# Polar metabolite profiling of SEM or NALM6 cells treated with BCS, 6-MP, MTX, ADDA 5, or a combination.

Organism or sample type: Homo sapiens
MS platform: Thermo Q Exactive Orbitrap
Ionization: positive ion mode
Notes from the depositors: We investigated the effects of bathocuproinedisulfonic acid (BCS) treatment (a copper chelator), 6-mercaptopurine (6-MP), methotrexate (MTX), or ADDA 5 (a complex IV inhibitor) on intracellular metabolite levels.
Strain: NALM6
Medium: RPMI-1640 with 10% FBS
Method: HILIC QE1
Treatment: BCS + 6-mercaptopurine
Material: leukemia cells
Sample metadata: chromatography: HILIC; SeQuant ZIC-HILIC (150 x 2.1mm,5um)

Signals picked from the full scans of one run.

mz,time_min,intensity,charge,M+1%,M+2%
114.068,3.48,3.0e5,-,-,-
270.096,3.48,2.8e5,-,-,-
233.113,3.48,2.8e5,-,-,-
159.076,3.48,2.1e5,-,-,-
131.060,3.48,2.0e5,-,-,-
440.054,3.48,1.9e5,-,-,-
744.587,3.48,1.6e5,-,-,-
206.056,3.48,1.5e5,-,-,-
386.073,3.48,1.5e5,-,-,-
146.117,3.48,1.3e5,-,-,-
168.088,3.48,1.0e5,-,-,-
815.935,3.50,8.9e5,-,-,-
166.107,3.50,4.0e5,-,-,-
342.027,3.50,2.5e5,-,-,-
257.094,3.50,2.0e5,-,-,-
258.097,3.50,1.9e5,-,-,-
285.053,3.53,9.7e5,1,20,-
229.081,3.53,8.9e5,-,-,-
109.076,3.53,8.7e5,-,-,-
241.154,3.53,7.8e5,-,-,-
126.055,3.53,6.7e5,-,-,-
332.330,3.53,6.1e5,1,26,-
477.107,3.53,3.2e5,-,-,-
362.157,3.53,2.9e5,-,-,-
759.571,3.53,2.7e5,-,-,-
97.076,3.53,2.5e5,-,-,-
809.587,3.53,2.4e5,-,-,-
324.017,3.53,2.3e5,-,-,-
215.091,3.53,1.9e5,-,-,-
502.243,3.53,1.5e5,-,-,-
841.948,3.55,4.3e5,-,-,-
259.128,3.55,3.2e5,-,-,-
181.090,3.55,2.3e5,-,-,-
166.154,3.55,1.7e5,-,-,-
153.077,3.58,9.1e5,-,-,-
149.082,3.58,4.4e5,-,-,-
135.080,3.58,1.4e5,-,-,-
131.034,3.61,5.2e5,-,-,-
455.032,3.63,3.7e5,-,-,-
230.065,3.63,3.6e5,-,-,-
